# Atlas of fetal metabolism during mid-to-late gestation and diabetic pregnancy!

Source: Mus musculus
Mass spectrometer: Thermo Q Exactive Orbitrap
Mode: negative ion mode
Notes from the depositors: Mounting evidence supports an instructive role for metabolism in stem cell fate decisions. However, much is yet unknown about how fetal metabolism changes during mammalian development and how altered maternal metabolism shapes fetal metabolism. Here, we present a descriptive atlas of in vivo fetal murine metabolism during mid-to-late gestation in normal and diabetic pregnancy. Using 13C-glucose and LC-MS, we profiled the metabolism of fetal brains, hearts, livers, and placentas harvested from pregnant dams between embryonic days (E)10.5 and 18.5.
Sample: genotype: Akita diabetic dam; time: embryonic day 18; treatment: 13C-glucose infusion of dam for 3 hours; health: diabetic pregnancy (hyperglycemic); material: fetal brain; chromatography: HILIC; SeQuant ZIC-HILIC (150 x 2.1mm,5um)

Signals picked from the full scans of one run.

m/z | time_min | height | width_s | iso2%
186.1125 | 8.86 | 2.7e4 | 47 | -
140.0171 | 8.91 | 2.1e5 | 16 | -
139.9935 | 8.91 | 1.9e5 | 25 | -
167.9961 | 8.91 | 1.3e5 | 22 | -
102.0264 | 8.91 | 1.2e5 | 16 | -
351.0989 | 8.91 | 1.1e5 | 25 | -
190.0346 | 8.91 | 1.0e5 | 22 | -
370.0806 | 8.91 | 8.5e4 | 13 | -
148.0232 | 8.91 | 8.1e4 | 13 | -
295.0805 | 8.91 | 7.2e4 | 22 | -
140.0186 | 8.91 | 7.2e4 | 25 | -
88.9866 | 8.91 | 6.7e4 | 22 | -
447.0946 | 8.91 | 6.6e4 | 22 | -
274.1404 | 8.91 | 4.9e4 | 22 | -
103.0297 | 8.91 | 4.4e4 | 13 | -
184.0603 | 8.91 | 3.5e4 | 41 | -
370.0301 | 8.91 | 3.1e4 | 13 | -
160.0237 | 8.91 | 3.0e4 | 16 | -
362.0786 | 8.96 | 1.9e5 | 12 | -
303.0941 | 8.96 | 1.7e5 | 12 | -
295.9659 | 8.96 | 1.6e5 | 13 | -
661.0451 | 8.96 | 1.4e5 | 12 | -
398.0517 | 8.96 | 1.3e5 | 12 | -
260.0883 | 8.96 | 1.3e5 | 22 | -
240.0177 | 8.96 | 1.1e5 | 25 | -
201.0507 | 8.96 | 1.0e5 | 16 | -
503.1606 | 8.96 | 9.6e4 | 25 | -
276.0831 | 8.96 | 9.0e4 | 13 | -
483.0760 | 8.96 | 8.9e4 | 12 | -
328.0603 | 8.96 | 7.8e4 | 12 | -
448.1121 | 8.96 | 7.4e4 | 12 | -
302.0642 | 8.96 | 6.9e4 | 19 | -
417.1871 | 8.96 | 6.5e4 | 12 | -
207.0437 | 8.96 | 5.4e4 | 9 | -
231.0267 | 8.96 | 5.3e4 | 19 | -
215.0319 | 8.96 | 5.2e4 | 16 | -
210.0069 | 8.96 | 4.6e4 | 25 | -
316.0141 | 8.96 | 3.5e4 | 19 | -
130.9973 | 8.96 | 3.0e4 | 43 | -
400.9887 | 9.01 | 2.0e5 | 16 | -
297.9549 | 9.01 | 1.9e5 | 16 | -
342.0562 | 9.01 | 1.7e5 | 19 | -
219.9773 | 9.01 | 1.6e5 | 25 | -
139.9921 | 9.01 | 1.5e5 | 28 | -
103.0023 | 9.01 | 1.3e5 | 22 | -
379.0680 | 9.01 | 1.0e5 | 16 | -
547.1673 | 9.01 | 9.8e4 | 12 | -
232.0211 | 9.01 | 9.5e4 | 16 | -
217.0457 | 9.01 | 9.0e4 | 16 | -
396.0820 | 9.01 | 8.1e4 | 19 | -
445.0811 | 9.01 | 8.0e4 | 12 | -
281.9359 | 9.01 | 8.0e4 | 12 | -
381.0837 | 9.01 | 5.7e4 | 12 | -
205.0514 | 9.01 | 4.9e4 | 19 | -
311.1680 | 9.01 | 4.0e4 | 41 | -
159.0285 | 9.01 | 2.8e4 | 19 | -
96.9429 | 9.07 | 2.1e5 | 22 | -
96.9941 | 9.07 | 1.8e5 | 28 | -
362.9955 | 9.07 | 1.7e5 | 19 | -
326.9880 | 9.07 | 1.6e5 | 12 | -
318.9884 | 9.07 | 1.6e5 | 15 | -
320.9801 | 9.07 | 1.6e5 | 15 | -
122.9055 | 9.07 | 1.5e5 | 19 | -
439.0848 | 9.07 | 1.5e5 | 15 | -
300.9779 | 9.07 | 1.4e5 | 12 | -
291.0120 | 9.07 | 1.3e5 | 15 | -
618.0023 | 9.07 | 1.3e5 | 12 | -
400.0405 | 9.07 | 1.3e5 | 19 | -
179.0615 | 9.07 | 1.3e5 | 25 | -
336.9993 | 9.07 | 1.2e5 | 15 | -
476.9836 | 9.07 | 1.1e5 | 19 | -
234.9129 | 9.07 | 1.1e5 | 19 | -
96.9711 | 9.07 | 1.0e5 | 25 | -
194.9349 | 9.07 | 1.0e5 | 12 | -
440.0331 | 9.07 | 9.9e4 | 15 | -
175.9455 | 9.07 | 9.4e4 | 15 | -
336.0692 | 9.07 | 8.9e4 | 19 | -
420.0206 | 9.07 | 8.7e4 | 12 | -
498.9669 | 9.07 | 8.4e4 | 9 | -
125.0230 | 9.07 | 8.3e4 | 25 | -
225.0608 | 9.07 | 7.8e4 | 15 | -
179.0444 | 9.07 | 7.6e4 | 22 | -
252.0386 | 9.07 | 7.0e4 | 19 | -
105.0179 | 9.07 | 6.9e4 | 34 | -
176.9421 | 9.07 | 6.6e4 | 15 | -
270.9855 | 9.07 | 6.6e4 | 19 | -
239.0766 | 9.07 | 6.0e4 | 22 | -
302.9695 | 9.07 | 6.0e4 | 12 | -
96.9634 | 9.07 | 6.0e4 | 15 | -
179.0678 | 9.07 | 5.0e4 | 12 | -
78.9553 | 9.07 | 4.3e4 | 34 | -
258.9120 | 9.07 | 3.5e4 | 16 | -
170.9958 | 9.12 | 2.0e5 | 82 | -
71.0124 | 9.12 | 1.7e5 | 12 | -
261.0375 | 9.12 | 1.5e5 | 15 | -
398.9547 | 9.12 | 1.4e5 | 12 | -
98.9724 | 9.12 | 1.4e5 | 22 | -
194.9151 | 9.12 | 1.3e5 | 19 | -
201.0370 | 9.12 | 1.3e5 | 28 | -
135.9437 | 9.12 | 1.2e5 | 25 | -
194.9530 | 9.12 | 1.1e5 | 19 | -
609.0637 | 9.12 | 1.1e5 | 12 | -
163.0237 | 9.12 | 1.1e5 | 34 | -
574.9601 | 9.12 | 8.0e4 | 12 | -
268.9827 | 9.12 | 7.7e4 | 16 | -
206.0658 | 9.12 | 7.3e4 | 15 | -
219.0352 | 9.12 | 7.3e4 | 28 | -
287.9943 | 9.12 | 7.1e4 | 22 | -
447.0708 | 9.12 | 6.7e4 | 12 | -
672.9378 | 9.12 | 6.1e4 | 12 | -
377.9208 | 9.12 | 5.9e4 | 16 | -
194.9055 | 9.12 | 5.0e4 | 25 | -
137.9392 | 9.12 | 4.3e4 | 25 | -
245.0271 | 9.12 | 4.0e4 | 25 | -
325.1837 | 9.12 | 3.4e4 | 28 | -
182.9289 | 9.12 | 3.1e4 | 100 | -
228.0481 | 9.12 | 2.9e4 | 19 | -
352.8894 | 9.17 | 2.0e5 | 19 | -
132.9948 | 9.17 | 1.9e5 | 12 | -
387.1167 | 9.17 | 1.8e5 | 22 | -
272.9235 | 9.17 | 1.8e5 | 19 | -
96.9781 | 9.17 | 1.7e5 | 16 | -
96.9932 | 9.17 | 1.6e5 | 35 | -
314.8795 | 9.17 | 1.5e5 | 25 | -
158.9241 | 9.17 | 1.4e5 | 16 | -
308.0569 | 9.17 | 1.3e5 | 35 | -
433.9416 | 9.17 | 1.3e5 | 16 | -
455.9240 | 9.17 | 1.3e5 | 19 | -
396.9908 | 9.17 | 1.2e5 | 25 | -
96.9716 | 9.17 | 1.2e5 | 19 | -
203.0662 | 9.17 | 1.2e5 | 22 | -
255.9122 | 9.17 | 1.1e5 | 16 | -
294.9270 | 9.17 | 1.0e5 | 16 | -
416.9652 | 9.17 | 9.3e4 | 25 | -
523.9972 | 9.17 | 8.8e4 | 19 | -
96.9571 | 9.17 | 8.8e4 | 12 | -
336.8701 | 9.17 | 8.4e4 | 12 | -
479.0775 | 9.17 | 8.4e4 | 16 | -
225.9840 | 9.17 | 8.1e4 | 16 | -
280.0129 | 9.17 | 7.8e4 | 28 | -
256.9095 | 9.17 | 7.6e4 | 16 | -
531.9181 | 9.17 | 6.6e4 | 16 | -
235.0129 | 9.17 | 6.4e4 | 35 | -
176.8722 | 9.17 | 6.2e4 | 12 | -
382.9948 | 9.17 | 5.5e4 | 16 | -
179.0734 | 9.17 | 5.4e4 | 19 | -
396.9780 | 9.17 | 5.1e4 | 16 | -
276.9704 | 9.17 | 4.8e4 | 22 | -
519.0507 | 9.17 | 4.8e4 | 16 | -
318.8600 | 9.17 | 4.7e4 | 13 | -
256.9170 | 9.17 | 4.6e4 | 16 | -
139.0057 | 9.17 | 4.2e4 | 34 | -
553.9000 | 9.17 | 4.1e4 | 13 | -
156.9350 | 9.17 | 3.4e4 | 16 | -
332.8900 | 9.17 | 3.0e4 | 22 | -
390.8996 | 9.22 | 2.0e5 | 19 | -
238.9763 | 9.22 | 1.5e5 | 16 | -
96.9790 | 9.22 | 1.2e5 | 22 | -
276.0245 | 9.22 | 1.2e5 | 13 | -
196.8938 | 9.22 | 1.0e5 | 22 | -
179.0312 | 9.22 | 1.0e5 | 22 | -
543.0285 | 9.22 | 9.2e4 | 19 | -
96.9642 | 9.22 | 8.9e4 | 13 | -
198.9168 | 9.22 | 6.1e4 | 28 | -
414.8449 | 9.22 | 6.1e4 | 16 | -
72.9916 | 9.22 | 4.8e4 | 22 | -
394.8454 | 9.22 | 4.3e4 | 22 | -
261.0070 | 9.22 | 4.1e4 | 19 | -
192.0503 | 9.22 | 4.0e4 | 13 | -
350.0245 | 9.22 | 3.9e4 | 19 | -
496.9312 | 9.22 | 3.7e4 | 16 | -
219.0479 | 9.22 | 3.1e4 | 22 | -
266.9672 | 9.27 | 1.9e5 | 19 | -
412.8815 | 9.27 | 1.7e5 | 25 | -
390.0193 | 9.27 | 1.6e5 | 16 | -
133.0172 | 9.27 | 1.5e5 | 25 | -
316.9535 | 9.27 | 1.4e5 | 22 | -
171.9996 | 9.27 | 1.3e5 | 19 | -
133.9990 | 9.27 | 1.1e5 | 22 | -
133.0064 | 9.27 | 1.0e5 | 25 | -
349.0211 | 9.27 | 9.8e4 | 25 | -
118.0124 | 9.27 | 8.4e4 | 22 | -
133.0235 | 9.27 | 7.8e4 | 19 | -
133.0032 | 9.27 | 7.3e4 | 19 | -
134.0217 | 9.27 | 6.8e4 | 13 | -
133.0051 | 9.27 | 6.3e4 | 25 | -
135.0020 | 9.27 | 6.3e4 | 19 | -
512.8214 | 9.27 | 5.7e4 | 16 | -
392.0257 | 9.27 | 5.1e4 | 13 | -
434.8633 | 9.27 | 4.3e4 | 16 | -
236.9874 | 9.27 | 4.2e4 | 41 | -
378.9804 | 9.27 | 4.2e4 | 19 | -
315.9572 | 9.27 | 4.1e4 | 13 | -
406.0337 | 9.27 | 3.7e4 | 38 | -
641.0050 | 9.27 | 3.6e4 | 16 | -
504.0103 | 9.27 | 3.5e4 | 16 | -
314.9794 | 9.27 | 3.3e4 | 22 | -
356.8611 | 9.27 | 2.9e4 | 13 | -
293.0460 | 9.33 | 1.9e5 | 19 | -
132.9736 | 9.33 | 1.6e5 | 22 | -
